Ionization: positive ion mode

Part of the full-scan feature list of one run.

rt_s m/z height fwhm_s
822 149.954 6.2e1 17
822 482.407 5.2e1 14
822 878.655 3.8e1 14
822 672.534 3.4e1 6
823 468.395 5.0e1 5
823 154.968 3.1e1 4
824 834.613 4.4e1 5
824 485.392 3.2e1 12
825 243.888 4.0e1 18
825 158.003 3.6e1 16
826 424.378 6.4e1 6
826 396.347 4.3e1 8
826 422.382 4.2e1 6
826 572.450 3.7e1 8
826 313.905 3.1e1 3
827 484.385 6.1e1 12
827 498.403 3.7e1 9
828 791.595 3.8e1 12
828 142.993 3.3e1 25
828 410.366 7.2e1 11
828 186.979 6.3e1 6
828 158.966 3.8e1 14
828 153.956 3.6e1 4
829 151.952 4.1e1 28
829 145.957 3.1e1 15
829 659.519 4.1e1 10
829 450.406 4.1e1 15
829 703.534 3.3e1 6
830 834.627 5.7e1 19
830 600.468 3.7e1 5
830 335.280 3.4e1 5
831 528.415 5.6e1 18
831 452.403 4.1e1 4
831 790.595 7.1e1 20
831 140.997 6.1e1 6
831 440.363 5.7e1 32
831 412.388 3.2e1 9
832 702.543 9.3e1 18
832 468.390 5.0e1 5
832 615.490 4.6e1 8
832 804.611 2.9e1 7
833 760.589 3.0e1 11
833 454.381 5.0e1 6
833 153.954 3.3e1 3
833 496.420 3.0e1 8
833 628.496 2.9e1 6
834 424.384 6.6e1 3
835 834.621 5.8e1 5
835 450.416 4.0e1 6
835 746.570 9.3e1 47
835 572.443 4.4e1 8
836 396.346 4.3e1 3
836 448.390 3.9e1 9
836 790.597 6.9e1 24
836 791.584 3.5e1 7
837 452.401 5.0e1 4
837 571.469 4.1e1 7
837 426.407 3.6e1 10
837 834.617 4.2e1 5
837 422.372 3.0e1 3
838 482.408 6.6e1 7
839 747.567 4.5e1 12
839 421.355 2.9e1 9
839 154.969 3.6e1 10
840 394.345 4.4e1 15
840 527.440 3.6e1 11
840 628.486 3.0e1 5
840 702.539 1.1e2 29
840 335.277 3.5e1 7
840 616.482 3.3e1 5
841 186.980 6.5e1 14
841 423.353 3.1e1 4
841 243.886 4.5e1 10
841 436.399 4.1e1 8
841 145.958 3.6e1 5
841 284.914 3.1e1 18
842 438.394 8.2e1 22
842 424.374 6.1e1 6
842 716.549 4.1e1 15
842 380.328 3.5e1 11
842 615.494 5.3e1 20
842 476.422 3.4e1 9
843 143.962 7.0e1 29
843 628.501 3.2e1 9
843 223.989 7.1e1 31
843 165.988 4.2e1 47
843 401.291 3.2e1 6
844 408.360 4.9e1 7
844 396.339 4.3e1 20
844 443.339 3.2e1 9
844 436.390 4.3e1 8
844 137.966 3.1e1 32
845 426.409 3.1e1 5
845 149.955 6.5e1 78
845 556.441 3.8e1 7
845 158.004 3.1e1 13
846 584.472 3.1e1 7
846 190.980 2.9e1 16
846 464.423 3.7e1 5
846 462.409 3.5e1 24
847 424.382 6.1e1 7
847 572.456 4.8e1 9
847 421.356 3.3e1 6
847 142.995 3.2e1 5
847 716.559 3.2e1 7
847 379.311 3.2e1 8
848 615.484 5.3e1 7
848 482.412 9.7e1 11
848 143.961 7.5e1 11
848 512.414 5.7e1 21
849 243.890 4.6e1 7
849 791.596 3.3e1 9
849 112.518 5.8e1 60
849 468.397 3.8e1 5
849 556.449 3.1e1 13
849 174.964 2.8e1 4
850 466.430 3.4e1 8
850 584.482 3.7e1 4
850 448.395 3.2e1 12
851 366.327 3.9e1 6
851 410.354 6.1e1 6
851 703.543 4.9e1 10
851 426.412 3.5e1 5
851 747.571 3.3e1 13
851 760.588 3.0e1 12
852 464.428 5.1e1 5
852 436.394 4.6e1 9
852 284.913 3.5e1 4
852 716.551 3.2e1 22
852 482.402 8.1e1 3
853 356.387 6.2e1 7
853 498.405 5.3e1 18
853 142.991 3.2e1 26
854 427.387 2.8e1 7
854 661.232 1.0e2 13
854 662.228 4.2e1 12
854 366.321 3.9e1 8
855 438.393 1.0e2 26
855 678.258 4.8e1 13
855 443.342 3.6e1 4
855 182.965 1.1e2 55
855 572.449 5.9e1 17
855 450.405 5.3e1 13
855 151.952 4.0e1 35
855 421.357 3.4e1 6
855 156.993 3.2e1 59
856 422.367 4.0e1 3
856 380.337 3.5e1 8
856 488.411 3.3e1 7
856 475.411 3.3e1 4
856 408.366 6.4e1 11
856 476.426 4.0e1 14
856 113.966 3.4e1 12
857 659.517 4.7e1 17
857 571.467 5.0e1 13
857 426.406 3.7e1 10
858 424.376 6.7e1 15
858 703.537 4.7e1 3
858 465.403 4.2e1 4
858 496.420 4.8e1 4
858 379.310 4.3e1 16
858 540.446 4.3e1 14
858 335.277 4.1e1 12
858 439.398 3.7e1 15
859 366.319 5.3e1 4
859 615.489 4.8e1 9
859 556.443 3.8e1 3
859 462.405 3.8e1 10
859 790.598 3.7e1 25
859 445.319 3.0e1 8
860 482.409 9.4e1 12
860 672.520 3.9e1 6
860 616.473 3.5e1 8
860 488.424 3.1e1 8
860 527.434 4.6e1 13
860 379.306 3.1e1 6
860 174.959 2.9e1 6
861 377.330 3.5e1 13
861 436.392 3.4e1 4
861 186.979 7.4e1 3
861 571.461 4.7e1 5
861 453.418 4.3e1 10
861 145.957 3.6e1 16
861 703.550 3.3e1 5
863 553.440 2.9e1 11
863 143.962 8.0e1 22
863 496.427 5.1e1 7
863 243.890 5.0e1 6
863 427.390 4.1e1 4
864 485.389 3.2e1 5
864 464.424 5.3e1 19
864 115.966 4.7e1 98
865 512.419 5.5e1 6
865 498.410 4.8e1 8
865 366.321 4.7e1 6
865 480.454 3.8e1 13
865 401.290 3.0e1 10
865 443.338 3.8e1 10
866 476.424 4.9e1 4
866 335.275 3.7e1 4
866 436.391 3.3e1 10
867 394.346 4.4e1 13
867 540.439 4.0e1 3
867 151.951 3.6e1 6
867 454.383 6.7e1 6
867 427.379 5.0e1 7
867 453.412 4.6e1 7
867 422.377 4.3e1 7
867 141.959 4.0e1 5
868 149.025 4.2e1 9
868 284.914 3.9e1 6
868 142.995 3.1e1 15
869 498.403 6.0e1 18
869 380.322 3.4e1 5
869 672.528 3.1e1 8
869 466.431 6.6e1 8
869 412.389 3.2e1 11
869 165.989 3.1e1 11
870 366.326 4.4e1 3
870 542.437 4.2e1 7
870 477.427 2.9e1 5
870 746.569 5.3e1 10
870 615.496 4.2e1 14
870 492.461 3.6e1 12
870 483.414 3.2e1 3
870 419.341 2.9e1 6
871 243.887 4.7e1 5
871 186.982 7.3e1 17
872 424.371 6.1e1 3
872 423.347 3.5e1 4
873 512.419 5.4e1 6
873 364.336 3.0e1 3
873 474.405 3.0e1 14
873 536.522 2.9e1 5
873 482.416 8.9e1 3
873 504.452 4.3e1 12
873 490.446 3.7e1 4
873 426.409 3.5e1 6
874 468.397 6.6e1 3
874 478.446 5.3e1 5
874 396.339 4.6e1 7
874 616.471 3.7e1 4
874 377.329 3.4e1 6
875 584.477 3.9e1 15
875 658.516 8.6e1 16
875 450.406 4.1e1 14
876 614.485 9.6e1 17
876 628.505 3.9e1 5
876 141.958 3.6e1 5
876 566.560 3.3e1 4
876 534.508 2.9e1 5
876 545.319 2.9e1 6
876 572.451 5.6e1 9
876 335.281 5.2e1 6
877 485.388 4.5e1 14
877 380.327 4.2e1 4
877 518.468 2.9e1 10
877 498.411 6.5e1 9
877 335.275 5.1e1 7
877 396.334 4.0e1 4
877 530.466 3.9e1 6
877 494.465 3.9e1 5
877 536.524 3.0e1 4
878 243.887 5.9e1 4
878 615.487 4.8e1 5
878 571.475 3.8e1 5
878 380.338 3.2e1 4
878 140.997 8.6e1 48
878 401.287 3.5e1 10
878 564.541 3.1e1 4
878 675.478 2.9e1 5
879 424.373 6.2e1 5
879 145.955 4.2e1 9
879 488.420 3.5e1 7
879 410.353 7.5e1 10
879 454.379 7.1e1 6
879 141.960 4.3e1 8
879 439.389 3.7e1 9
879 427.384 3.6e1 6
879 520.486 3.4e1 7
880 658.511 7.7e1 5
880 443.339 4.1e1 6
880 502.440 3.4e1 5
880 550.541 3.1e1 3
880 256.918 3.0e1 15
880 564.556 2.9e1 3
880 399.301 2.9e1 4
880 528.421 7.9e1 14
880 532.482 3.6e1 12
880 628.498 3.2e1 5
881 151.955 3.4e1 7
881 562.530 3.2e1 8
881 165.993 3.1e1 5
881 566.571 3.0e1 7
881 113.967 2.8e1 23
881 637.307 6.7e1 6
881 542.431 4.9e1 3
881 487.372 4.1e1 8
882 504.461 4.7e1 6
882 422.372 3.8e1 15
882 573.450 3.1e1 11
882 594.581 3.0e1 4
882 658.521 7.4e1 12
882 494.812 2.8e1 10
883 410.354 6.4e1 4
883 556.441 4.4e1 5
883 527.435 4.2e1 12
883 615.498 4.1e1 6
883 379.313 4.1e1 7
883 576.538 3.0e1 5
883 243.885 6.5e1 5
883 571.465 4.2e1 16
883 245.882 4.2e1 8
883 606.604 2.9e1 3
884 478.425 8.9e1 8
884 421.356 3.7e1 10
884 564.549 3.5e1 2
884 526.429 8.3e1 3
884 456.454 3.2e1 4
884 442.436 3.1e1 9
885 243.889 5.9e1 4
885 149.024 4.0e1 13
885 580.591 3.0e1 8
885 482.424 1.1e2 8
886 615.486 3.9e1 8
886 479.439 3.7e1 8
886 500.424 3.5e1 5
886 790.595 3.1e1 4
886 436.391 4.0e1 9
886 401.292 3.7e1 8
886 491.430 3.1e1 6
886 165.988 2.9e1 9
887 484.388 9.6e1 51
887 540.447 6.2e1 14
887 439.402 3.0e1 4
887 410.350 7.5e1 5
887 366.320 6.2e1 10
887 476.423 5.8e1 20
887 529.446 5.8e1 3
887 490.436 4.7e1 15
887 502.435 3.6e1 5
887 493.454 3.5e1 6
887 477.417 3.0e1 7
888 453.408 4.4e1 5
888 142.993 4.2e1 10
888 544.471 3.4e1 11
888 730.570 2.9e1 5
888 396.342 4.7e1 16
888 445.328 4.1e1 9
888 495.468 3.7e1 6
888 505.453 3.3e1 2
889 572.449 7.6e1 8
889 453.416 4.1e1 9
889 241.886 4.1e1 15
889 558.499 3.0e1 4
889 584.484 4.6e1 5
890 284.912 6.3e1 14
890 490.432 5.6e1 3
890 141.957 3.4e1 5
890 588.552 2.8e1 8
890 424.378 6.4e1 5
890 450.407 4.9e1 10
890 530.463 4.9e1 10
890 401.286 4.3e1 4
890 562.525 4.2e1 8
890 615.496 4.0e1 4
890 534.494 3.9e1 20
890 425.379 3.2e1 10
891 536.509 3.5e1 5
891 174.961 3.1e1 4
891 475.410 6.2e1 19
891 508.482 5.5e1 16
891 487.375 4.1e1 6
891 271.282 3.7e1 9
891 313.909 3.5e1 5
891 619.455 3.3e1 3
891 620.600 3.0e1 4
891 284.295 3.0e1 6
891 448.388 3.0e1 9
892 464.424 7.5e1 6
892 419.349 4.3e1 7
892 144.985 4.1e1 13
892 377.319 3.2e1 5
892 451.400 2.9e1 3
892 243.885 8.9e1 4
892 440.361 8.1e1 15
892 438.390 7.4e1 13
892 520.486 5.1e1 9
892 423.354 4.8e1 7
892 746.572 4.8e1 8
892 571.473 4.2e1 6
892 443.336 4.1e1 9
892 456.454 3.9e1 8
892 313.904 3.0e1 7
893 702.546 7.1e1 10
893 556.453 5.4e1 18
893 659.523 5.0e1 8
893 241.890 4.3e1 4
893 379.303 3.5e1 5
893 543.453 2.9e1 8
